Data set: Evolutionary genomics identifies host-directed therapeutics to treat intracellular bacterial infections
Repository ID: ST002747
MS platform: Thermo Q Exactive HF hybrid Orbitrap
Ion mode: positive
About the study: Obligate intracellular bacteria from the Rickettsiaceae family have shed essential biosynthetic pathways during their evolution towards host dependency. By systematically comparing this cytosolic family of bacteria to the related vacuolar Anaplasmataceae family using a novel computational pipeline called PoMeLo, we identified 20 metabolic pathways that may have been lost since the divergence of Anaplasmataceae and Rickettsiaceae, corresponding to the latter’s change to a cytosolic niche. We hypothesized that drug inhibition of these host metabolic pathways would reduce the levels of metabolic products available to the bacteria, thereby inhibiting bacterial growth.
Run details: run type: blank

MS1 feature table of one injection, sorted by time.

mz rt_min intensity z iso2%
147.0763 6.46 2.1e5 - -
93.0738 6.47 5.9e5 - -
90.0549 6.47 3.1e5 - -
141.1134 6.48 1.1e6 - -
164.1281 6.48 9.1e5 1 -
116.0706 6.48 6.2e5 - -
61.0398 6.48 5.8e5 - -
196.1611 6.48 2.2e5 - -
159.0876 6.48 1.5e5 - -
234.9561 6.49 1.4e5 - -
114.0913 6.50 9.5e5 - -
197.1676 6.50 9.2e4 - -
214.9727 6.50 8.4e4 - -
180.1018 6.50 8.2e4 - -
184.0580 6.51 2.5e5 - -
132.1019 6.53 5.7e5 1 -
141.9586 6.54 1.4e6 - -
214.1496 6.54 1.7e5 - -
105.0439 6.54 8.6e4 - -
80.9478 6.55 8.7e4 - -
93.0738 6.56 5.8e5 - -
64.0159 6.57 7.0e5 - -
146.1175 6.57 5.6e5 1 -
135.1015 6.57 7.9e5 - -
196.1801 6.57 2.5e5 - -
199.9171 6.57 9.5e4 - -
166.1073 6.58 2.4e5 - -
115.0866 6.58 1.9e5 - -
87.0917 6.58 1.1e5 - -
90.9767 6.60 1.8e5 - -
197.1672 6.61 8.5e4 - -
119.0685 6.62 4.7e5 - -
76.0757 6.62 1.6e5 - -
142.0037 6.62 1.3e5 - -
214.1457 6.62 2.0e5 - -
214.1085 6.62 2.0e5 - -
73.0648 6.63 1.1e5 - -
233.1218 6.63 8.1e4 - -
136.0617 6.64 8.1e5 - -
64.0159 6.64 6.8e5 - -
196.2192 6.64 8.4e4 - -
189.8885 6.65 1.3e5 - -
214.0309 6.66 2.0e5 - -
197.1676 6.67 9.6e4 - -
214.1120 6.67 9.4e4 - -
208.8173 6.67 9.1e4 - -
214.1492 6.69 1.5e5 - -
60.0576 6.69 1.2e5 - -
718.0210 6.69 8.8e4 - -
711.0696 6.69 1.8e5 - -
196.9097 6.69 1.3e5 - -
184.9329 6.70 2.6e5 - -
713.0664 6.70 2.3e5 - -
214.0340 6.70 1.8e5 - -
715.0637 6.70 1.6e5 - -
709.0718 6.70 1.3e5 - -
717.0605 6.70 1.1e5 - -
338.3416 6.70 9.8e4 - -
196.1611 6.71 2.0e5 - -
186.9299 6.71 1.9e5 - -
198.9067 6.71 1.3e5 - -
196.1557 6.71 1.1e5 - -
197.1675 6.71 9.5e4 - -
377.7830 6.71 8.4e4 - -
93.0738 6.71 6.6e5 - -
124.0586 6.71 1.8e5 - -
64.0159 6.72 4.3e5 - -
206.8207 6.73 1.2e5 - -
93.0738 6.73 6.1e5 - -
80.9478 6.73 1.8e5 - -
191.8855 6.73 9.7e4 - -
196.1833 6.73 9.2e4 - -
229.9064 6.73 9.0e4 - -
308.8576 6.76 8.8e4 - -
136.0617 6.76 7.9e5 - -
172.9562 6.76 7.6e5 - -
145.1083 6.77 5.4e5 - -
131.9297 6.77 1.1e5 - -
149.1334 6.77 1.1e5 - -
114.0913 6.78 8.1e5 - -
64.0159 6.78 6.2e5 - -
174.9531 6.78 2.3e5 - -
184.0580 6.78 2.0e5 - -
213.9826 6.78 1.5e5 - -
318.8863 6.78 1.3e5 - -
209.9457 6.78 1.0e5 - -
114.0662 6.79 2.1e5 - -
151.1459 6.79 1.2e5 - -
328.9150 6.79 8.9e4 - -
300.0243 6.80 4.7e5 1 36
164.1225 6.80 1.8e5 - -
332.0350 6.80 1.7e5 - -
100.0869 6.80 9.2e4 - -
362.0242 6.80 8.6e4 - -
310.0530 6.81 5.8e5 1 -
254.0923 6.81 2.5e5 - -
196.1611 6.81 2.1e5 - -
322.0062 6.81 1.4e5 - -
151.0914 6.81 1.3e5 - -
451.0043 6.81 8.4e4 - -
309.0463 6.81 8.2e4 - -
163.1168 6.81 1.9e5 - -
509.1454 6.81 1.8e5 - -
208.1157 6.81 1.7e5 - -
473.1692 6.81 1.7e5 - -
205.0972 6.81 1.6e5 - -
136.1057 6.81 1.4e5 - -
134.0904 6.81 8.9e4 - -
173.0788 6.81 8.8e4 - -
331.2227 6.81 8.4e4 - -
190.0830 6.81 8.4e4 - -
419.2495 6.82 6.4e5 1 -
418.2432 6.82 1.4e5 - -
164.1231 6.83 3.8e5 - -
135.0967 6.83 3.4e5 - -
150.0851 6.83 3.1e5 - -
122.0902 6.83 2.5e5 - -
211.1259 6.83 2.5e5 - -
232.1103 6.83 1.7e5 - -
91.0542 6.83 1.6e5 - -
123.0963 6.83 1.4e5 - -
149.0788 6.83 1.4e5 - -
137.1121 6.83 1.2e5 - -
121.0840 6.83 1.1e5 - -
337.1423 6.83 9.4e4 - -
112.0505 6.83 8.2e4 - -
248.0842 6.83 8.2e5 1 -
122.0811 6.83 5.7e5 1 -
166.0862 6.83 5.7e5 - -
255.1062 6.83 3.5e5 - -
110.0981 6.83 2.8e5 - -
157.1099 6.83 2.3e5 - -
137.0866 6.83 2.2e5 - -
148.1057 6.83 1.8e5 - -
473.1527 6.83 1.7e5 - -
120.0807 6.83 1.7e5 - -
437.1767 6.83 1.6e5 - -
264.0324 6.83 1.4e5 - -
112.0757 6.83 1.4e5 - -
315.0875 6.83 1.2e5 - -
177.1313 6.83 1.1e5 - -
171.1174 6.83 8.6e4 - -
195.1418 6.83 8.3e4 - -
109.0919 6.84 6.7e5 - -
108.0856 6.84 3.0e5 - -
113.0868 6.84 2.9e5 - -
172.1238 6.84 2.5e5 - -
175.1336 6.84 2.0e5 - -
126.1185 6.84 1.9e5 - -
89.1073 6.84 1.6e5 - -
401.1848 6.84 1.6e5 - -
138.0933 6.84 1.4e5 - -
296.0430 6.84 1.3e5 - -
286.0142 6.84 1.1e5 - -
270.0660 6.84 1.1e5 - -
271.0801 6.85 5.0e5 - -
274.0609 6.85 4.4e5 1 14
132.0880 6.85 2.4e5 - -
231.0837 6.85 2.1e5 - -
102.1151 6.85 1.8e5 - -
218.1004 6.85 1.6e5 - -
375.0981 6.85 1.5e5 - -
305.0588 6.85 1.4e5 - -
132.0767 6.85 9.8e4 - -
197.1673 6.85 9.1e4 - -
233.1232 6.85 8.1e4 - -
213.1171 6.85 5.0e5 - -
234.0742 6.85 3.4e5 - -
301.9882 6.85 1.2e5 - -
85.0886 6.85 9.9e4 - -
330.0083 6.85 8.8e4 - -
196.1549 6.85 8.7e4 - -
209.1018 6.86 3.3e5 - -
247.0577 6.86 3.0e5 - -
312.0169 6.86 2.2e5 - -
219.2179 6.87 1.7e5 - -
142.0039 6.87 1.2e5 - -
136.0215 6.87 8.2e4 - -
93.6019 6.87 8.2e4 - -
129.1386 6.87 1.5e6 1 -
112.1121 6.87 8.6e5 1 -
112.8957 6.87 8.3e5 - -
250.0481 6.87 5.1e5 - -
84.0808 6.87 2.1e5 - -
226.1284 6.87 1.4e5 - -
100.0757 6.88 1.6e6 - -
204.2202 6.89 3.5e5 1 -
268.8545 6.90 3.5e5 - -
352.8159 6.90 2.7e5 - -
252.0453 6.90 7.0e5 1 10
374.8084 6.90 8.5e4 - -
122.9245 6.91 1.2e6 - -
290.8470 6.91 3.8e5 - -
206.8857 6.91 3.0e5 - -
200.0320 6.91 2.7e5 - -
196.1611 6.91 2.0e5 - -
280.8182 6.91 1.8e5 - -
212.8518 6.91 1.4e5 - -
336.8420 6.91 1.2e5 - -
292.8450 6.91 1.1e5 - -
